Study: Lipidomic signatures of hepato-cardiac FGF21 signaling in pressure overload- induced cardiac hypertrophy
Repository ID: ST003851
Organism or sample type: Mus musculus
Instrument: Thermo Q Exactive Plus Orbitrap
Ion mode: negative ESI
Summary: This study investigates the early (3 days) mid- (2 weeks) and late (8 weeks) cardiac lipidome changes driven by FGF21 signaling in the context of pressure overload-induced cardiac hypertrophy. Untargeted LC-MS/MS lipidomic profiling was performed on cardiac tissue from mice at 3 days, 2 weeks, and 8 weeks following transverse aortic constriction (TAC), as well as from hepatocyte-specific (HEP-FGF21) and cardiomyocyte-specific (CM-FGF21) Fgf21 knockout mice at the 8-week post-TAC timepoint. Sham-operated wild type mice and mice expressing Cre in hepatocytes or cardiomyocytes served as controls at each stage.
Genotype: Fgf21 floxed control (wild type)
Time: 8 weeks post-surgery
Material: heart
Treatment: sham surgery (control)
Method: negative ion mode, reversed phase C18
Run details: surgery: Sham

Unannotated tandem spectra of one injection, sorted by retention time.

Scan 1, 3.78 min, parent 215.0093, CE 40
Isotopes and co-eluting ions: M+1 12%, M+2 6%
WEAK (below 5%): 194.9871, 116.9943, 171.0198, 128.9945, 195.0063. MEDIUM (5-20%): 144.0082, 197.8561, 166.9919. STRONG (above 20% of base peak): 215.0098, 182.8594.

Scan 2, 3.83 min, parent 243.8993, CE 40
WEAK (below 5%): 100.9245, 115.9194, 151.9125, 158.8920. MEDIUM (5-20%): 243.8997, 200.8507, 99.9244. STRONG (above 20% of base peak): 61.9868, 159.8929, 197.9059.

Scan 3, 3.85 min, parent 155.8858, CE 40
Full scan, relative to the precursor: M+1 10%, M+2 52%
WEAK (below 5%): 84.0439, 58.0282, 85.0280, 112.0757, 57.0332, 130.0709, 73.0661, 138.0993. MEDIUM (5-20%): 139.8910. STRONG (above 20% of base peak): 155.8860.

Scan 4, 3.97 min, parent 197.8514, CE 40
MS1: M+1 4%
WEAK (below 5%): 99.9245. MEDIUM (5-20%): 197.8551. STRONG (above 20% of base peak): 61.9868.

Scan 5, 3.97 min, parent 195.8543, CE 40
WEAK (below 5%): 163.8888, 195.8543. STRONG (above 20% of base peak): 61.9868.

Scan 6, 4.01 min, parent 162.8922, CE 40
WEAK (below 5%): 92.9943, 116.9194, 142.9919, 118.9913, 91.0176, 119.0493, 121.0399, 68.9943. MEDIUM (5-20%): 145.8895. STRONG (above 20% of base peak): 162.8926.

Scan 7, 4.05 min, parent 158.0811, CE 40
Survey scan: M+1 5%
WEAK (below 5%): 116.9277, 98.0596, 100.9320. MEDIUM (5-20%): 158.0812, 114.0911, 140.0704, 141.8892. STRONG (above 20% of base peak): 115.9194, 116.0704, 58.0283.

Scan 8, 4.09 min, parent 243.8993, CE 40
WEAK (below 5%): 100.9244, 115.9194, 151.9123. MEDIUM (5-20%): 197.9058, 243.8997, 200.8506, 99.9243. STRONG (above 20% of base peak): 61.9868, 159.8929.

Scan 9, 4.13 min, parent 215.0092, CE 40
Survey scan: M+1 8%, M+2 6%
WEAK (below 5%): 128.9946, 116.9944, 114.9326. MEDIUM (5-20%): 144.0079, 194.9870, 197.8564, 166.9922, 116.9269. STRONG (above 20% of base peak): 215.0099, 182.8601.

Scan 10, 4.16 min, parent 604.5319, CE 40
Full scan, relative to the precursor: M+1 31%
STRONG (above 20% of base peak): 70.0863, 445.4324, 92.9000, 423.7364, 140.8518, 213.1025, 116.0537, 154.0792, 63.0236, 230.1470.

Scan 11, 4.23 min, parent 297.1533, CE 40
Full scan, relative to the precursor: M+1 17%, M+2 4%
WEAK (below 5%): 197.0270, 184.0186, 256.9850, 216.0089, 276.9897, 170.0031, 99.9244, 79.9558. STRONG (above 20% of base peak): 297.1530, 183.0114.

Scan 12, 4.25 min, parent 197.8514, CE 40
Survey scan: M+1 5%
WEAK (below 5%): 99.9246, 97.9301. MEDIUM (5-20%): 197.8553. STRONG (above 20% of base peak): 61.9868.

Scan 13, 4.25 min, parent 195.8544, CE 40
WEAK (below 5%): 195.8543. MEDIUM (5-20%): 163.8882. STRONG (above 20% of base peak): 61.9868.

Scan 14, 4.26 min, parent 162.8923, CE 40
WEAK (below 5%): 116.9193, 142.9916, 118.9914, 119.0488, 68.9942, 91.0177, 94.9925. MEDIUM (5-20%): 145.8893, 92.9942. STRONG (above 20% of base peak): 162.8926.

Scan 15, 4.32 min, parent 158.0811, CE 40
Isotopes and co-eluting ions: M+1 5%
WEAK (below 5%): 98.0596, 99.9244. MEDIUM (5-20%): 158.0815, 140.0706, 114.0911, 141.8892, 116.9272. STRONG (above 20% of base peak): 115.9194, 116.0704, 58.0283.

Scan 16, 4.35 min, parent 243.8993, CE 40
WEAK (below 5%): 100.9246, 151.9128, 115.9194, 158.8920. MEDIUM (5-20%): 197.9058, 243.8998, 200.8506, 99.9243. STRONG (above 20% of base peak): 61.9868, 159.8929.

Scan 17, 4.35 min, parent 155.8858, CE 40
WEAK (below 5%): 58.0282, 84.0440, 96.0438, 85.0283. MEDIUM (5-20%): 139.8910. STRONG (above 20% of base peak): 155.8860.

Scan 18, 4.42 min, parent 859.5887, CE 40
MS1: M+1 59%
WEAK (below 5%): 116.9271, 231.9552, 219.9435. STRONG (above 20% of base peak): 115.9194, 158.9746.

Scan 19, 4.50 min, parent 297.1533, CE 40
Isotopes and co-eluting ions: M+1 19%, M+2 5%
WEAK (below 5%): 197.0274, 184.0188, 228.9893, 256.9839, 216.0094, 170.0029, 79.9557, 276.9891. STRONG (above 20% of base peak): 297.1529, 183.0114.

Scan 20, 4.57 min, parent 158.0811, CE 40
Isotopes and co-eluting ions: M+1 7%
WEAK (below 5%): 116.9276, 141.8892, 98.0597, 100.9323. MEDIUM (5-20%): 158.0813, 114.0909, 140.0703. STRONG (above 20% of base peak): 115.9194, 116.0704, 58.0283.

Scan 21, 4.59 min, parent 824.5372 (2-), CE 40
WEAK (below 5%): 329.2387, 168.0416, 763.5135. MEDIUM (5-20%): 227.2013, 228.2043, 328.2360, 327.2336. STRONG (above 20% of base peak): 764.5213, 279.2327, 277.2168.

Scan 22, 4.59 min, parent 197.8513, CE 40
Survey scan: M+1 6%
WEAK (below 5%): 99.9243, 97.9299. STRONG (above 20% of base peak): 61.9868.

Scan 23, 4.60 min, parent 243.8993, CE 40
WEAK (below 5%): 100.9245, 115.9193, 151.9126, 119.9224. MEDIUM (5-20%): 197.9059, 243.8998, 200.8508, 99.9243. STRONG (above 20% of base peak): 61.9868, 159.8929.

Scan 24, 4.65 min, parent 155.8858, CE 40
WEAK (below 5%): 84.0440, 58.0283, 85.0282, 123.0311, 61.9869, 113.9243. MEDIUM (5-20%): 139.8909. STRONG (above 20% of base peak): 155.8860.

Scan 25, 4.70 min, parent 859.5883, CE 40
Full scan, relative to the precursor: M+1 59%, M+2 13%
WEAK (below 5%): 99.9242, 100.9318. STRONG (above 20% of base peak): 115.9194, 158.9745.

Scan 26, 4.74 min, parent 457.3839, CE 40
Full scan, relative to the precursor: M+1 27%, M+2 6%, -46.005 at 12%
WEAK (below 5%): 162.8932. STRONG (above 20% of base peak): 411.3791.

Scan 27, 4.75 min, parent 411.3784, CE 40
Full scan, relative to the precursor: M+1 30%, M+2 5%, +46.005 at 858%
WEAK (below 5%): 115.9194, 249.9406, 61.9593, 214.7490, 237.1852. MEDIUM (5-20%): 116.9274, 99.9242. STRONG (above 20% of base peak): 411.3793.

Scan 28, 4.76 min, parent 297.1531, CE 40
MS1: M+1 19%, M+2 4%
WEAK (below 5%): 256.9845, 184.0190, 228.9897, 62.9625, 276.9914, 119.0488, 68.9941. MEDIUM (5-20%): 197.0276. STRONG (above 20% of base peak): 297.1529, 183.0113.

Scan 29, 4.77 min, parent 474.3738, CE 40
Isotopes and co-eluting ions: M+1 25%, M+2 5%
WEAK (below 5%): 227.2700, 206.1627, 89.8625. MEDIUM (5-20%): 69.0870. STRONG (above 20% of base peak): 61.9868.

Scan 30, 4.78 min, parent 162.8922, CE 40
WEAK (below 5%): 116.9197, 118.9917, 68.9941, 91.0178, 119.0490, 118.9235. MEDIUM (5-20%): 92.9943, 145.8895, 142.9921. STRONG (above 20% of base peak): 162.8926.

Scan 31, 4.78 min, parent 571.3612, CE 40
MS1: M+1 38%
MEDIUM (5-20%): 396.4317, 54.0245, 319.3710, 120.1562, 183.8763. STRONG (above 20% of base peak): 115.9195, 158.9752, 70.0883, 70.0849, 499.0022.

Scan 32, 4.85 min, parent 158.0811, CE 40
WEAK (below 5%): 140.0708, 141.8892, 98.0595, 100.9320, 99.9243. MEDIUM (5-20%): 158.0813, 114.0911. STRONG (above 20% of base peak): 115.9194, 116.0704, 58.0283.

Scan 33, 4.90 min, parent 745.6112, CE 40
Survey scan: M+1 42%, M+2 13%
MEDIUM (5-20%): 628.1030, 189.1640. STRONG (above 20% of base peak): 78.9575, 685.5342, 168.0421.

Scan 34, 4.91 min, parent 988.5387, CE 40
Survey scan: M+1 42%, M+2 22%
WEAK (below 5%): 99.9242, 116.9274. STRONG (above 20% of base peak): 115.9194, 158.9745.

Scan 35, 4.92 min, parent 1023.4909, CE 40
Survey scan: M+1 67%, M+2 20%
MEDIUM (5-20%): 146.9222, 109.9405. STRONG (above 20% of base peak): 149.9361, 90.9320, 91.9298, 193.9267, 93.9456, 90.9220, 192.9282, 147.9203.

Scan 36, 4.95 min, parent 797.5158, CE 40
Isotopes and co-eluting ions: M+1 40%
WEAK (below 5%): 485.3096, 69.9805. MEDIUM (5-20%): 473.3072, 323.2020. STRONG (above 20% of base peak): 149.0962, 797.5172, 311.2019.

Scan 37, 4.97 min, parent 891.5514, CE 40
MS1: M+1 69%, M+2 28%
WEAK (below 5%): 77.7667, 157.2777, 165.3643, 78.1141, 155.4342. STRONG (above 20% of base peak): 61.9868.

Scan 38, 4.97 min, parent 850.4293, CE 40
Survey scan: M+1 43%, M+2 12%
MEDIUM (5-20%): 815.7129, 352.6646, 610.9697, 195.7751, 176.1368, 179.2168, 114.0653. STRONG (above 20% of base peak): 850.4273, 790.5403.

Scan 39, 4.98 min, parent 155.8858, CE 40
WEAK (below 5%): 58.0283, 84.0439, 57.0333, 85.0278, 82.9624. MEDIUM (5-20%): 139.8907. STRONG (above 20% of base peak): 155.8861.

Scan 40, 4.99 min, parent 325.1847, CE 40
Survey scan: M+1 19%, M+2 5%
WEAK (below 5%): 184.0182, 216.0088, 170.0028, 264.9893, 304.9823, 230.0246, 198.0358. MEDIUM (5-20%): 197.0271. STRONG (above 20% of base peak): 325.1848, 183.0114.

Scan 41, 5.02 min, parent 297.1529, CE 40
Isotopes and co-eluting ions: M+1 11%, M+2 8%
WEAK (below 5%): 256.9849, 228.9895, 62.9625, 276.9895, 216.0087, 79.9557, 184.0198. MEDIUM (5-20%): 197.0270. STRONG (above 20% of base peak): 297.1529, 183.0113.

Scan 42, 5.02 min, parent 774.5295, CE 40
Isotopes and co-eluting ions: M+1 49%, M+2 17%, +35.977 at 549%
MEDIUM (5-20%): 78.9574, 377.1313, 541.0249, 274.2555, 435.7162, 489.7778, 67.0583. STRONG (above 20% of base peak): 227.2016, 279.2328, 714.5121.

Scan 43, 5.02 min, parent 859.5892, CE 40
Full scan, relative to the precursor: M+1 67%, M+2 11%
WEAK (below 5%): 100.9324, 99.9244, 373.2742, 414.3402, 116.9272, 249.7498. STRONG (above 20% of base peak): 115.9194, 158.9746.

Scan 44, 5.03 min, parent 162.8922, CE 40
WEAK (below 5%): 142.9917, 94.9925, 118.9917, 68.9941, 57.8884. MEDIUM (5-20%): 92.9943, 145.8896. STRONG (above 20% of base peak): 162.8926.

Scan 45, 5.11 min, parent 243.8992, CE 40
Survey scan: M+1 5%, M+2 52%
WEAK (below 5%): 119.9226, 158.8925. MEDIUM (5-20%): 197.9058, 243.8996, 200.8506, 99.9244, 115.9194, 100.9246. STRONG (above 20% of base peak): 61.9869, 159.8930.

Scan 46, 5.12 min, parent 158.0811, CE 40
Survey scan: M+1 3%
WEAK (below 5%): 116.9274, 99.9243. MEDIUM (5-20%): 158.0815, 140.0705, 114.0912, 98.0598, 141.8893. STRONG (above 20% of base peak): 115.9194, 116.0704, 58.0284.

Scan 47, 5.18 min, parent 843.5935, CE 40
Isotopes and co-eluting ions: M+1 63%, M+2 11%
WEAK (below 5%): 504.6857, 564.4841, 236.8712, 414.7494, 172.1213, 148.1934, 128.9488. MEDIUM (5-20%): 116.9273. STRONG (above 20% of base peak): 115.9195, 158.9747.

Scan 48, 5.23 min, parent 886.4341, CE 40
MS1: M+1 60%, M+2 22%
MEDIUM (5-20%): 542.1960, 279.2330, 115.9194, 868.4246, 152.9949. STRONG (above 20% of base peak): 78.9575, 196.8940, 99.9244, 886.4318, 179.8912.

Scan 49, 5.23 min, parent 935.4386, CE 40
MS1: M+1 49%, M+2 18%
MEDIUM (5-20%): 279.2333, 270.9664, 476.2822, 194.0215, 627.2043. STRONG (above 20% of base peak): 78.9575, 579.2021, 196.0375, 535.2131, 843.4243.

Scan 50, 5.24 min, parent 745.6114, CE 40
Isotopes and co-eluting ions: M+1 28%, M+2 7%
STRONG (above 20% of base peak): 281.2490, 699.6080, 253.2171, 78.9577, 63.9686, 61.9868, 107.0186, 521.0101, 65.9306, 60.0310.

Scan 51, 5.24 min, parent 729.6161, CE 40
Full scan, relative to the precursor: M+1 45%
STRONG (above 20% of base peak): 683.6050, 334.3983, 80.8923, 201.7600, 477.5551, 135.0630, 52.0382, 258.1954, 138.1470, 107.9558.

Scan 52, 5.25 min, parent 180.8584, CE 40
WEAK (below 5%): 163.8867, 68.9941, 164.8948, 136.9827, 132.9898, 161.0011, 92.9924, 140.9948, 79.9558. STRONG (above 20% of base peak): 180.8584.

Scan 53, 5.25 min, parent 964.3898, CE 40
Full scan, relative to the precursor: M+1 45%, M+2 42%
MEDIUM (5-20%): 604.1595, 241.8610, 146.8973, 279.2322, 161.8932. STRONG (above 20% of base peak): 932.4012, 78.9575, 242.8606, 162.8925, 115.9195.

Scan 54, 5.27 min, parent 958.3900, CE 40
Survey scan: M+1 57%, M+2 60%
MEDIUM (5-20%): 69.0926, 140.8982, 824.9011, 279.2317, 171.8807. STRONG (above 20% of base peak): 926.3979, 236.8607, 78.9575, 156.8936, 598.1594.

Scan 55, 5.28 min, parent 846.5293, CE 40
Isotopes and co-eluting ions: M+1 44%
MEDIUM (5-20%): 280.2322, 71.9054. STRONG (above 20% of base peak): 327.2332, 281.2489, 846.5336, 283.2428, 78.9576.

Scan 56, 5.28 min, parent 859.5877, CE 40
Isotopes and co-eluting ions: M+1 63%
WEAK (below 5%): 543.1299, 100.9320, 798.5936, 364.7577, 444.9671, 64.0777. STRONG (above 20% of base peak): 115.9194, 158.9745.

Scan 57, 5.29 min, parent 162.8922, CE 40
WEAK (below 5%): 142.9917, 116.9197, 118.9915, 118.9234, 142.9245, 68.9942, 91.0175. MEDIUM (5-20%): 92.9944, 145.8896. STRONG (above 20% of base peak): 162.8926.

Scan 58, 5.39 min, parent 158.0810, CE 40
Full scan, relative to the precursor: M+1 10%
WEAK (below 5%): 141.8894, 98.0597, 116.9271, 100.9321. MEDIUM (5-20%): 158.0814, 140.0706, 114.0911. STRONG (above 20% of base peak): 115.9194, 116.0704, 58.0284.

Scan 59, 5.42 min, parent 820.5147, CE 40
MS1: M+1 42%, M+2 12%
STRONG (above 20% of base peak): 327.2339, 255.2328, 78.9575, 820.5241, 269.2494, 405.2443, 152.9946, 283.2437, 733.4882, 70.0052.

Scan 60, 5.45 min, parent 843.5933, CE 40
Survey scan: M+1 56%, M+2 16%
WEAK (below 5%): 482.0647, 100.9320, 215.8110. MEDIUM (5-20%): 61.9868. STRONG (above 20% of base peak): 115.9194, 158.9747.

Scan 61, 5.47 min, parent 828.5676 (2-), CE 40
WEAK (below 5%): 882.0766, 505.3158, 168.0423, 891.3955. MEDIUM (5-20%): 767.5458. STRONG (above 20% of base peak): 768.5477, 279.2327, 280.2361, 281.2391.

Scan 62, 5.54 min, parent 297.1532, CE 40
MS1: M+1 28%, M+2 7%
WEAK (below 5%): 228.9898, 216.0092, 256.9852, 62.9624, 184.0196, 276.9887, 79.9558. MEDIUM (5-20%): 197.0273. STRONG (above 20% of base peak): 297.1529, 183.0114.

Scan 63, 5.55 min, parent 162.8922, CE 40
WEAK (below 5%): 142.9919, 118.9913, 116.9198, 91.0176, 68.9942, 94.9926, 114.9990. MEDIUM (5-20%): 92.9943, 145.8896. STRONG (above 20% of base peak): 162.8926.

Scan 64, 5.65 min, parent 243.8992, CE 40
WEAK (below 5%): 158.8922, 199.8509. MEDIUM (5-20%): 197.9059, 243.8997, 200.8505, 99.9243, 115.9194, 100.9245. STRONG (above 20% of base peak): 61.9868, 159.8929.

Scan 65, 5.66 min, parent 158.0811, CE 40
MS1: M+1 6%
WEAK (below 5%): 116.9270, 98.0596, 99.9240. MEDIUM (5-20%): 158.0813, 114.0912, 140.0703, 141.8892. STRONG (above 20% of base peak): 115.9194, 116.0704, 58.0283.

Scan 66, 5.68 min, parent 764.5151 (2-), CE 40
MEDIUM (5-20%): 140.0105, 281.2393, 478.2875, 704.5309. STRONG (above 20% of base peak): 764.5181, 304.2361, 303.2327, 280.2366, 305.2397, 279.2335.

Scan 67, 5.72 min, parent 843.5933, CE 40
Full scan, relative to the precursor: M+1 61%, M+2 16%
WEAK (below 5%): 116.9279, 99.9242, 727.6696, 653.0925, 388.3612. MEDIUM (5-20%): 61.9869. STRONG (above 20% of base peak): 115.9194, 158.9747.

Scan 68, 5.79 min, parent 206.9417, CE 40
WEAK (below 5%): 148.8993. MEDIUM (5-20%): 206.9420, 162.9818, 116.9944, 118.9917, 166.9920, 186.9987, 174.8602, 92.9942. STRONG (above 20% of base peak): 164.8947.

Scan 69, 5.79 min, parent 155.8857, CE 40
WEAK (below 5%): 84.0439, 58.0283, 97.0279, 86.0235, 107.9782. MEDIUM (5-20%): 139.8911. STRONG (above 20% of base peak): 155.8860.

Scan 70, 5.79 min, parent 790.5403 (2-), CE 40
WEAK (below 5%): 330.2533, 229.1969, 280.2361. MEDIUM (5-20%): 480.3098, 168.0422, 224.0687. STRONG (above 20% of base peak): 327.2333, 255.2332, 790.5406, 283.2430.

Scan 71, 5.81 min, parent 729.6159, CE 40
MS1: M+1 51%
STRONG (above 20% of base peak): 279.2306, 683.6043, 704.7557, 326.1189, 63.0560, 55.9304.

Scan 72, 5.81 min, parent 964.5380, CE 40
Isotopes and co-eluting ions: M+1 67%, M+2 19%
WEAK (below 5%): 116.9272, 99.9243, 70.0151. STRONG (above 20% of base peak): 115.9194, 158.9746.

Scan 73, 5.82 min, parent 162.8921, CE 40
WEAK (below 5%): 92.9944, 142.9917, 91.0178, 118.9914, 94.9928, 92.9890. MEDIUM (5-20%): 145.8896. STRONG (above 20% of base peak): 162.8925.

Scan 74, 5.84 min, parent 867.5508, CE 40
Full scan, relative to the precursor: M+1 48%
STRONG (above 20% of base peak): 61.9868.

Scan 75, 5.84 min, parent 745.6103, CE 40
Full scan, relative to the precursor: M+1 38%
STRONG (above 20% of base peak): 279.2327, 78.9576, 705.0831, 728.7541, 697.4229, 503.5171, 242.9464, 365.7431.

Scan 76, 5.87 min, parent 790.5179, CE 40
WEAK (below 5%): 229.1967, 462.3000. MEDIUM (5-20%): 480.3097, 168.0421, 224.0693, 59.0123. STRONG (above 20% of base peak): 327.2335, 255.2333, 283.2431, 78.9575.

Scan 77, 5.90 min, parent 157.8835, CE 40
WEAK (below 5%): 114.0911, 115.9195, 140.0704, 113.9247, 98.0597, 112.0755. MEDIUM (5-20%): 116.0704, 58.0283, 141.8892. STRONG (above 20% of base peak): 157.8843.

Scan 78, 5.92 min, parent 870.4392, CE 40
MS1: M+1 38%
MEDIUM (5-20%): 399.2320, 810.3884, 852.4235, 115.9195. STRONG (above 20% of base peak): 78.9575, 196.8942, 99.9244, 179.8913, 526.2043, 870.4440.

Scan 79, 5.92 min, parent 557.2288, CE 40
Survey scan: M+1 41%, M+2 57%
WEAK (below 5%): 171.8806, 155.8980. MEDIUM (5-20%): 155.8861, 172.8890. STRONG (above 20% of base peak): 156.8939, 525.2399.

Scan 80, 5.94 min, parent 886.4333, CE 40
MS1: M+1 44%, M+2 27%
MEDIUM (5-20%): 180.8992, 115.9194, 99.9244, 178.8834, 219.9235. STRONG (above 20% of base peak): 526.2030, 78.9575, 196.8944, 179.8911, 116.9271.

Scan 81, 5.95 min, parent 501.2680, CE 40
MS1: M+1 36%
WEAK (below 5%): 276.9907, 61.0189. MEDIUM (5-20%): 115.9196, 132.9221. STRONG (above 20% of base peak): 99.9244, 116.9272.

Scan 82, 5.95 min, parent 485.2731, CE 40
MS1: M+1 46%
WEAK (below 5%): 99.9861. MEDIUM (5-20%): 485.2778, 99.9244. STRONG (above 20% of base peak): 116.9273, 115.9194.

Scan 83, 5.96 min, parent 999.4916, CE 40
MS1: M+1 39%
MEDIUM (5-20%): 93.9456, 289.2598, 425.4361. STRONG (above 20% of base peak): 149.9358, 91.9299, 90.9320, 193.9261, 147.9202, 90.9221, 146.9224.

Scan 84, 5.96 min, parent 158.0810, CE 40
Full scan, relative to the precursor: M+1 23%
WEAK (below 5%): 141.8894, 116.9276, 140.0704, 99.9243, 114.0911, 100.9323. MEDIUM (5-20%): 116.0704, 58.0283, 158.0816. STRONG (above 20% of base peak): 115.9194.

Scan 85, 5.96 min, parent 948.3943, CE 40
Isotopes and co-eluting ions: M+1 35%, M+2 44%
MEDIUM (5-20%): 654.7726, 869.9929, 181.8554, 327.0094, 649.9338, 114.8828. STRONG (above 20% of base peak): 916.4086, 78.9573, 242.8605, 162.8919.

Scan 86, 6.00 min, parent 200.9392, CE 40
WEAK (below 5%): 130.0497, 159.8943, 142.8969, 160.9838, 140.9947, 181.0070. MEDIUM (5-20%): 200.9392, 180.9909, 99.9244. STRONG (above 20% of base peak): 158.8921.

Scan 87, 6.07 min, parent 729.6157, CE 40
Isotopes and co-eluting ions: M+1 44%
STRONG (above 20% of base peak): 530.3137, 535.5348, 411.6626, 526.2630.

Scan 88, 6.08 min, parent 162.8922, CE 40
WEAK (below 5%): 142.9918, 118.9913, 94.9925, 68.9942, 119.0490, 91.0177, 114.9988. MEDIUM (5-20%): 92.9943, 145.8896. STRONG (above 20% of base peak): 162.8926.

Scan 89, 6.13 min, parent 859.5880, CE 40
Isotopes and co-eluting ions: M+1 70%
WEAK (below 5%): 116.9273, 275.6944, 167.8414, 425.7620. STRONG (above 20% of base peak): 115.9195, 158.9744.

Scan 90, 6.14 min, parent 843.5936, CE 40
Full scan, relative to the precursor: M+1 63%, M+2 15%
WEAK (below 5%): 116.9265, 403.7045, 708.2496, 78.0020, 558.4149, 301.9970, 111.0474. STRONG (above 20% of base peak): 115.9194, 158.9745.

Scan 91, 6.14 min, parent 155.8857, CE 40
WEAK (below 5%): 58.0283, 113.9246, 59.0120, 85.0281, 99.9240, 87.0106. MEDIUM (5-20%): 139.8909, 84.0441. STRONG (above 20% of base peak): 155.8860.

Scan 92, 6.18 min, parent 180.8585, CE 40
WEAK (below 5%): 164.8943, 132.9894, 161.0006, 68.9941, 79.9557, 160.9851. MEDIUM (5-20%): 163.8868, 136.9822, 92.9925. STRONG (above 20% of base peak): 180.8584.

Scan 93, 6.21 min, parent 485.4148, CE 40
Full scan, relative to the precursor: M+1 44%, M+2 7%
WEAK (below 5%): 234.9840. MEDIUM (5-20%): 253.7563, 262.8336, 209.9849, 348.3447, 110.0226, 314.3863. STRONG (above 20% of base peak): 439.4094.

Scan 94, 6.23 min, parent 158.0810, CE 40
WEAK (below 5%): 98.0600, 99.9244, 100.9321. MEDIUM (5-20%): 158.0814, 114.0911, 140.0705, 116.9272. STRONG (above 20% of base peak): 115.9194, 116.0703, 58.0283.

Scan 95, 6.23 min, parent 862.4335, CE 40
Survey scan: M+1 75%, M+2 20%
MEDIUM (5-20%): 518.1973, 152.9950, 844.4208. STRONG (above 20% of base peak): 78.9576, 196.8941, 99.9244, 179.8914, 255.2337, 862.4288, 115.9194.

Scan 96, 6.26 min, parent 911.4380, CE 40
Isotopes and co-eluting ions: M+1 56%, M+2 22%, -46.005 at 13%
MEDIUM (5-20%): 819.4279, 511.2098, 527.2051, 624.4563, 509.2003, 255.2327, 325.3820. STRONG (above 20% of base peak): 78.9576, 555.1998, 196.0372.

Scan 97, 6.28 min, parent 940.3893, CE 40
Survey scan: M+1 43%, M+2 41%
MEDIUM (5-20%): 580.1593, 255.2340, 241.8608, 161.8933. STRONG (above 20% of base peak): 908.4011, 115.9194, 78.9576, 242.8603, 162.8922, 158.9747.

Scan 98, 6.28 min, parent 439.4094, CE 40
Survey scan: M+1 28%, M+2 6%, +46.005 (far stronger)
WEAK (below 5%): 79.8486, 258.1591, 429.7884, 56.3656. STRONG (above 20% of base peak): 439.4097.

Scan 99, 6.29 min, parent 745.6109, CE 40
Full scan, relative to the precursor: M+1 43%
STRONG (above 20% of base peak): 241.8526, 699.6069, 671.8168, 111.0839.

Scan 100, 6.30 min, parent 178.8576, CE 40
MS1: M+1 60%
WEAK (below 5%): 130.9928, 159.0061, 158.9863, 151.0753, 111.0040, 147.9792. MEDIUM (5-20%): 162.8924, 92.9942. STRONG (above 20% of base peak): 178.8577, 161.8848.
